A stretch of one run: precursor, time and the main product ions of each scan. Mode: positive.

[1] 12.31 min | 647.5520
138.092 65
145.100 73
198.028 95
205.147 100
248.008 70
306.132 57
357.219 51
366.797 65
373.931 54
403.289 65
404.306 59
421.245 81
423.004 65
566.955 65

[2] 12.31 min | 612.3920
117.095 38
133.088 42
177.120 100
195.116 38
264.087 40
321.200 40
360.898 40
362.868 38
423.230 46
464.473 40
494.881 46
517.325 50
575.356 38
584.410 38

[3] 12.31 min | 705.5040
59.054 32
341.806 52
345.116 45
373.238 57
376.065 40
413.135 45
431.816 40
546.374 37
564.502 55
565.498 100
566.483 45
591.085 34
592.124 37
678.404 34

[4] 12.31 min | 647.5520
123.126 55
237.148 61
257.927 79
280.907 76
321.033 55
391.169 55
405.319 79
494.439 61
496.263 76
500.260 100
527.913 70
549.504 70
603.402 55
620.410 55

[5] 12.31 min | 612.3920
156.190 100
164.928 62
213.108 41
223.148 52
256.098 40
333.161 54
339.113 38
381.065 48
400.000 48
531.962 56
539.311 43
549.043 48
550.437 38
581.431 38

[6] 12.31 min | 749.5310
159.130 2
312.871 3
380.661 2
410.858 1
444.888 1
520.404 1
555.013 2
603.369 2
609.519 3
657.374 1
700.493 1
712.559 2
728.538 1
749.541 100

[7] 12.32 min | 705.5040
185.108 2
288.168 1
319.249 1
333.099 1
342.931 1
390.442 1
409.335 2
475.494 2
563.520 2
564.507 8
624.348 1
647.527 1
684.117 2
705.511 100

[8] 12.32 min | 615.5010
219.074 66
278.180 100
278.196 26
404.431 31
433.188 31
441.262 88
461.176 33
477.394 22
488.220 22
517.339 47
555.509 36
580.331 26
603.822 22
612.946 22

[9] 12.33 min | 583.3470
133.082 19
133.094 65
201.132 38
240.127 32
270.005 27
371.229 35
455.295 30
457.380 34
463.067 29
468.268 30
475.955 20
526.392 37
555.340 42
583.342 100

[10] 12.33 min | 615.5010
175.132 18
184.144 17
213.193 21
240.064 15
278.181 100
329.972 15
413.181 15
416.254 15
433.841 16
515.404 23
547.207 30
555.487 34
556.306 15
597.502 17

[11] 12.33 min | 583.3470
59.047 50
175.033 42
212.846 50
252.191 42
300.153 46
305.163 37
341.049 56
350.954 44
371.229 44
384.997 40
437.304 37
494.413 40
525.392 42
548.608 100

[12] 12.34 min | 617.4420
117.088 48
131.105 50
158.961 48
345.762 52
355.215 88
390.122 52
463.169 100
483.434 48
533.106 48
545.371 57
582.453 88
599.398 81
600.419 50
600.586 50

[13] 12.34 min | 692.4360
175.139 25
347.987 26
387.159 17
523.035 18
551.501 100
552.504 56
558.687 24
573.487 16
575.266 16
613.470 18
650.316 25
669.398 37
675.621 48
692.432 63

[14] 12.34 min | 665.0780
108.085 41
288.192 41
327.206 51
423.090 94
497.233 41
514.724 100
516.258 80
560.681 43
564.005 41
566.424 41
580.887 94
581.776 43
605.418 45
624.386 59

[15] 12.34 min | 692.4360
123.046 23
372.232 14
522.027 15
527.338 13
550.507 15
551.500 47
551.528 39
552.494 12
605.888 11
646.666 59
655.413 21
657.714 13
664.881 24
692.443 100

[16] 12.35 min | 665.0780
211.096 20
230.085 18
311.202 24
321.173 33
321.243 18
371.173 19
384.209 24
425.114 21
523.456 20
552.397 18
583.974 21
638.135 21
665.086 100

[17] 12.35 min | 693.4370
109.098 5
142.956 6
211.109 9
221.150 5
241.042 7
309.289 7
322.178 14
426.257 7
440.783 6
551.494 6
604.402 5
608.060 5
654.048 6
693.429 100

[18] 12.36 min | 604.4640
250.141 38
287.162 26
325.111 26
327.170 35
343.102 68
376.329 30
393.281 25
415.266 35
437.219 100
475.337 33
551.494 62
564.311 26
569.445 31
595.317 44

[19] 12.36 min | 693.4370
193.126 56
218.926 78
230.125 63
347.179 68
352.062 61
360.181 78
386.235 100
407.926 59
454.231 66
505.360 93
547.391 56
551.069 83
557.374 66
653.313 63

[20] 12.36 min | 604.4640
243.939 34
258.818 36
373.236 36
376.317 43
387.231 45
448.312 100
481.664 36
507.413 40
522.259 40
525.136 72
546.426 60
563.323 36
582.350 33
586.720 71

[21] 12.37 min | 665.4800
225.880 51
250.187 68
310.279 46
340.205 44
352.969 44
363.307 61
376.934 100
443.954 59
522.310 46
546.520 61
610.241 46
617.475 54
619.395 76
635.414 76

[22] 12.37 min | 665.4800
196.129 37
223.099 37
259.129 40
262.920 65
303.096 100
409.245 50
471.229 38
493.207 40
504.711 65
509.835 90
591.463 45
592.429 63
612.249 53
620.414 75

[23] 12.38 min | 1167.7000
112.898 4
641.347 5
719.740 4
759.066 3
820.926 6
871.150 6
949.570 3
965.374 3
1125.710 4
1167.695 100

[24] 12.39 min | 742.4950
164.006 3
165.013 4
169.199 5
293.350 5
473.141 4
492.405 5
533.125 4
544.874 6
619.439 4
662.328 9
719.871 11
724.504 5
734.600 5
742.490 100

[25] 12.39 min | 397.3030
95.088 51
108.052 95
125.098 69
125.106 77
125.128 87
185.017 74
192.985 59
221.076 100
246.055 69
273.105 56
281.137 51
286.173 77
316.244 67
322.392 77

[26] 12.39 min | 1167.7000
255.165 72
414.808 90
531.212 69
580.051 79
641.310 72
901.651 100
903.222 83
1032.034 72
1121.900 62
1147.873 72
1150.005 66

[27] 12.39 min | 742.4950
123.944 56
157.076 59
179.979 54
221.189 56
352.177 51
394.340 67
482.049 100
603.534 64
636.400 74
648.393 59
666.591 77
673.061 69
699.461 51
727.101 64

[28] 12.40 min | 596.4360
139.977 48
175.148 44
232.162 45
295.007 50
305.137 37
341.363 44
355.137 77
387.315 100
449.273 41
471.230 47
483.080 39
557.197 56
557.318 37
561.423 37

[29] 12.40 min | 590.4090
137.137 37
195.130 23
255.137 30
279.270 37
307.140 22
398.746 28
447.286 29
544.430 35
547.242 39
547.362 100
550.864 26
554.506 23
565.214 22
572.368 23

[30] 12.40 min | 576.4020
140.067 5
215.136 6
223.104 7
274.213 5
315.107 6
367.177 5
397.024 5
441.181 6
441.920 6
447.330 7
536.248 6
548.245 5
559.444 7
576.408 100

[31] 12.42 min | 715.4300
117.090 29
369.343 39
429.193 33
460.195 34
495.120 30
519.633 30
527.341 36
528.368 49
575.510 57
672.482 100
675.398 47
681.933 39
689.524 34
699.519 30

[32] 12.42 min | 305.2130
134.943 13
141.068 18
147.070 32
183.065 13
189.020 13
208.116 13
224.108 22
244.107 17
264.182 16
276.079 17
276.142 22
287.081 15
290.107 15
305.215 100

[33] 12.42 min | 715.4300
294.217 5
318.236 4
331.095 5
339.255 6
345.708 5
355.876 6
370.209 5
552.520 5
575.476 11
575.503 18
630.497 5
672.490 13
675.060 20
715.433 100

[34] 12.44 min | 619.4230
132.991 12
206.084 12
253.046 23
305.984 13
331.948 12
338.298 14
340.368 16
341.286 12
342.701 18
391.270 13
396.935 21
404.113 13
412.331 15
619.431 100

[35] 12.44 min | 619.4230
207.129 34
224.110 38
247.134 37
327.279 31
351.233 61
358.312 46
359.125 31
371.171 63
376.969 41
415.277 54
504.449 77
601.380 100
602.427 39
609.256 41

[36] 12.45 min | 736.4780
186.080 7
241.103 11
259.013 9
374.082 11
432.233 7
443.292 12
527.067 9
558.870 7
644.558 9
661.137 8
691.447 7
701.485 8
714.877 8
736.477 100

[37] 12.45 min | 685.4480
83.085 72
87.094 91
124.096 72
188.108 69
219.129 66
229.152 100
229.203 75
323.099 69
370.107 100
501.392 66
520.499 75
541.275 66
594.186 62
645.162 78

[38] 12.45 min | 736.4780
142.951 4
184.074 3
197.026 7
345.124 3
451.370 4
474.906 4
491.031 4
516.815 3
521.124 3
533.264 4
611.439 6
614.331 4
654.925 4
736.480 100

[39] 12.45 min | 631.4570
157.959 42
227.174 42
269.083 32
288.199 36
319.112 27
320.178 27
333.168 100
345.027 27
351.217 36
365.222 27
444.300 31
504.412 43
560.474 28
570.966 41

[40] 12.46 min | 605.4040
172.073 62
172.080 88
294.216 71
330.094 59
374.746 85
404.177 59
433.299 74
463.176 62
496.850 82
503.324 56
542.353 56
549.471 59
560.145 100
561.407 65

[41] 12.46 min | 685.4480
175.142 45
312.971 89
362.005 52
430.767 34
521.386 35
572.034 35
578.514 48
593.701 37
596.234 69
623.159 100
634.891 46
643.398 38
657.386 54
676.426 54

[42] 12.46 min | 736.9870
281.850 7
314.200 3
339.117 3
435.195 3
491.224 3
495.372 4
607.028 10
621.304 4
621.424 4
640.504 5
695.460 6
709.362 3
714.133 4
736.994 100

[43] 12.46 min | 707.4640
208.129 8
260.003 9
273.143 8
305.032 8
351.198 7
366.315 8
390.740 11
449.230 7
534.224 9
622.313 8
662.241 11
663.445 8
680.404 9
707.463 100

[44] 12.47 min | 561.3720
104.107 29
137.060 100
137.103 28
164.919 28
177.115 32
215.099 35
224.114 74
241.052 38
337.892 73
402.271 77
515.377 33
521.020 26
539.474 26
544.360 34

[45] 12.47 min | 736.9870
164.015 3
184.082 3
233.176 3
266.856 3
305.208 3
503.344 3
519.381 3
578.793 4
639.500 3
673.427 3
680.418 10
695.491 3
728.996 3
736.995 100

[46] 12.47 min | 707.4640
101.058 6
166.088 5
191.188 8
234.165 8
346.108 6
385.944 5
386.364 7
404.161 6
588.430 5
603.357 16
615.407 9
626.967 8
663.382 7
707.473 100

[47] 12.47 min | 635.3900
107.975 59
108.082 37
233.108 31
247.047 100
298.970 47
362.014 35
418.226 33
424.158 40
527.992 64
540.602 52
550.429 29
573.495 33
608.389 47
635.387 96

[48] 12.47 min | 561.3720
101.058 76
134.088 51
140.066 49
219.037 54
224.099 59
314.015 51
388.206 80
399.167 56
404.323 83
417.211 49
439.811 100
443.327 51
484.308 95
522.241 59

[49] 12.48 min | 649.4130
101.071 29
264.898 25
405.833 31
464.950 31
478.340 56
482.450 42
492.289 25
522.379 27
587.464 55
591.430 27
592.802 27
604.256 27
609.292 54
649.418 100

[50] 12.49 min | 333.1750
69.032 50
95.088 70
149.133 53
150.091 50
214.129 47
217.073 47
222.135 93
222.983 100
296.321 45
305.304 47
318.199 45

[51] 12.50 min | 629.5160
249.198 34
292.200 100
293.195 18
346.240 19

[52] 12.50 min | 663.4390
207.216 17
253.199 19
303.092 18
311.256 21
339.014 24
349.723 21
363.226 17
382.296 23
494.860 29
504.355 17
533.418 18
607.389 32
622.959 19
663.432 100

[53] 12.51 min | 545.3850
140.905 52
205.114 43
231.097 78
259.134 83
312.139 61
337.227 46
355.190 52
425.331 59
428.302 59
447.263 61
503.403 46
510.469 100
527.308 78
528.473 93

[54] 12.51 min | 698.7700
117.093 63
150.968 52
176.072 52
226.203 54
354.825 74
365.051 78
441.271 52
455.010 57
467.146 54
482.850 54
491.287 100
512.777 48
557.546 50
659.295 46

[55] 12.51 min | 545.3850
207.168 7
209.115 14
210.201 16
228.035 8
245.154 10
287.237 7
301.074 12
384.379 9
401.271 9
454.284 14
457.129 8
501.273 11
543.484 7
545.385 100

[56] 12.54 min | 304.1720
80.057 46
95.074 39
129.030 45
173.031 39
193.118 50
207.110 38
208.085 36
213.232 36
221.121 43
232.122 100
246.132 73
247.231 45
260.144 39
274.152 36

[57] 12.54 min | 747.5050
159.141 65
174.026 54
214.129 51
273.131 73
285.206 54
445.117 73
446.063 57
547.398 78
561.362 68
564.949 51
639.385 51
646.524 100
696.241 95
702.493 84

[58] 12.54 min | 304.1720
109.025 16
136.048 17
147.025 15
185.023 17
209.129 23
231.060 21
236.105 22
247.128 17
247.137 39
261.157 100
262.164 20
274.156 17
275.159 16
287.250 17

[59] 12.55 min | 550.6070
238.183 87
298.352 82
461.063 84
468.210 100

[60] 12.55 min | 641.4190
83.087 4
156.064 5
283.263 4
337.010 7
415.093 4
428.119 4
457.244 5
556.343 4
568.348 5
577.958 4
587.431 3
601.284 9
624.376 6
641.426 100

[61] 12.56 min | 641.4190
223.128 34
279.195 24
289.133 20
311.306 24
332.155 21
375.219 24
401.993 31
423.775 24
481.029 40
495.376 27
599.372 20
603.354 100
603.432 20
624.510 25

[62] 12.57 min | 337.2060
109.105 7
140.082 9
164.045 8
176.032 6
198.189 7
201.054 14
221.132 6
249.189 7
250.147 7
256.265 100
256.276 27
291.196 7
319.225 8
337.211 16

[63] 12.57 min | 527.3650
133.089 43
177.115 81
208.137 40
219.220 57
309.204 57
380.046 38
401.808 45
430.124 51
487.247 77
493.480 51
500.316 38
504.976 62
509.463 40
510.431 100

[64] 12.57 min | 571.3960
107.978 61
242.126 67
245.080 69
273.149 54
331.181 61
392.932 36
412.241 36
454.309 67
459.309 66
485.060 51
531.340 43
535.439 66
552.379 100
569.545 64

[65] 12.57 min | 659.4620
97.067 6
131.070 9
251.149 6
277.196 6
361.252 5
460.291 12
491.274 5
565.265 6
603.330 7
604.318 7
614.442 6
618.183 6
633.271 7
659.470 100

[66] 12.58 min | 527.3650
114.054 25
133.084 100
140.064 19
142.122 22
279.206 20
334.969 23
355.809 29
368.914 38
485.243 41
486.402 20
500.303 25
508.492 25
509.229 24
509.334 21

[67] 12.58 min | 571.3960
89.059 57
117.093 69
133.087 74
177.173 74
192.050 77
241.012 91
263.159 63
301.106 74
357.265 57
374.363 100
396.255 89
403.272 63
422.249 60
443.741 100

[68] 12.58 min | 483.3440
89.059 64
117.965 53
189.066 34
218.196 59
220.893 24
246.956 37
271.154 43
275.138 25
314.286 27
353.232 63
442.294 100
443.289 53
443.977 25
456.386 35

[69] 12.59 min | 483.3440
81.067 39
144.990 37
182.900 54
217.042 44
233.215 37
238.952 35
283.172 54
382.901 37
391.359 61
429.208 70
442.298 37
442.334 39
443.275 100
443.290 50

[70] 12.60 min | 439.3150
109.099 81
138.137 69
154.969 100
181.066 73
197.075 85
218.020 73
280.936 77
341.209 96
351.184 88
379.161 85
399.305 92

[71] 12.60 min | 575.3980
118.069 43
121.102 38
150.143 84
206.126 100
218.835 36
224.165 34
291.145 36
307.181 38
329.200 70
331.110 34
333.256 39
459.102 43
476.795 36
525.629 70

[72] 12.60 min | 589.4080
89.000 38
96.926 24
101.090 24
189.123 18
278.173 100
291.130 19
408.820 17
418.215 25
425.290 26
459.302 16
467.007 67
558.866 20
572.478 24
580.371 36

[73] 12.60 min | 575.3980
115.079 78
186.204 50
269.001 36
293.043 64
305.933 40
341.926 64
396.204 98
457.109 58
482.774 54
487.335 100
521.436 38
536.248 44

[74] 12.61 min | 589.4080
72.041 96
82.075 72
198.902 72
203.222 84
261.102 72
277.103 80
294.245 84
304.023 88
311.095 80
526.076 84
553.498 100
579.121 80
587.694 92

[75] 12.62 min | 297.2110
67.058 4
70.074 4
102.088 6
108.095 8
121.109 5
123.118 8
136.055 5
143.051 4
147.122 4
256.230 4
256.264 100
257.266 21
277.097 4
281.052 10

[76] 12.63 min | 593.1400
221.081 13
221.090 16
244.983 7
267.003 34
267.017 7
281.046 7
281.058 29
282.047 13
329.244 5
347.197 11
355.071 100
356.079 28
425.266 6
493.208 5

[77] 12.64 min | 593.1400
147.078 6
221.084 34
222.099 11
266.997 15
267.007 17
268.009 8
281.061 7
323.935 10
355.076 100
356.073 22
356.085 10
393.320 6
400.991 10
490.832 9

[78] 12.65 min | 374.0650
73.047 41
74.044 6
74.051 8
250.969 6
266.991 14
267.004 31
268.000 100
268.993 27
269.008 9
270.001 13
285.255 6
287.173 8
326.007 6
356.069 17

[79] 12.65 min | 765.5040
164.011 72
239.159 51
301.213 54
317.252 100
381.159 92
423.305 62
458.224 59
550.152 67
554.421 59
625.534 62
643.542 59
679.394 49
713.556 46
723.511 51

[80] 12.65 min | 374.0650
73.048 37
267.004 33
267.991 41
268.001 100
268.018 39
268.990 37
269.003 81
269.014 18
270.000 13
270.986 13
287.189 15
356.065 17
357.062 15
357.075 15

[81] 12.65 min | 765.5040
121.103 7
159.115 6
255.165 5
345.235 6
430.257 9
458.092 13
598.331 14
633.986 8
651.116 6
665.097 6
666.350 11
707.409 7
760.130 10
765.500 100

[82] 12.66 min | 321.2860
69.069 17
69.073 17
81.070 58
83.085 35
83.090 14
93.075 19
95.086 100
97.101 16
97.108 14
109.100 55
109.107 16
121.100 32
135.120 41
281.053 71

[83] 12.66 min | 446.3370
82.075 32
147.062 71
148.063 35
207.035 42
208.042 43
223.070 69
250.156 62
316.081 28
329.175 44
341.011 65
341.032 44
342.017 100
343.021 61
428.370 29

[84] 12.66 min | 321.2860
69.068 22
79.055 17
81.072 55
83.086 76
93.071 26
95.086 100
97.102 58
107.085 24
109.100 38
121.102 48
123.115 16
135.117 49
149.135 24
303.307 23

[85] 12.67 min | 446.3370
147.071 42
178.003 29
206.891 35
214.175 27
227.180 23
255.066 21
266.998 21
333.246 33
341.021 58
341.032 100
343.024 53
405.281 24
405.321 21
406.246 20

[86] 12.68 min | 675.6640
303.304 10
321.317 19
322.319 4
338.342 100
339.344 14

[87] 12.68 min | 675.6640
303.305 7
321.317 17
338.342 100
339.348 18

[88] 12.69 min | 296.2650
69.075 19
70.073 19
83.087 53
84.092 19
91.058 29
95.084 100
97.103 32
107.086 30
109.102 26
111.080 19
114.101 21
135.118 52
150.138 27
206.101 24

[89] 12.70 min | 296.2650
69.070 73
70.072 70
81.072 97
83.089 78
95.084 100
97.100 76
107.087 95
111.079 64
114.096 63
121.099 85
135.117 66
153.173 83
238.070 56
254.288 68

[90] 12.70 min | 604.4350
236.120 26
249.269 44
250.138 25
292.193 100
321.140 86
371.219 26
384.064 25
403.282 61
483.971 46
510.361 33
522.901 26
545.404 25
559.438 59
563.421 44

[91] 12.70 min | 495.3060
89.062 17
133.081 9
133.088 13
151.001 12
161.132 10
173.001 7
184.883 7
235.168 8
271.076 27
383.208 100
384.199 8
384.217 33
455.353 38
455.367 28

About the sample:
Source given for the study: cover crops
Study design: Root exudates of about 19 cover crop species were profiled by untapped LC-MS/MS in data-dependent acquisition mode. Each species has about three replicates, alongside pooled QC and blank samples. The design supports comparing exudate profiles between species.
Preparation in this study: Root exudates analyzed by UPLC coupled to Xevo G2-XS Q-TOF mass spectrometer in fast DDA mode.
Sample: material: root exudate
Data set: CoverCrop RootExudates LCMS/MS DDA
MassIVE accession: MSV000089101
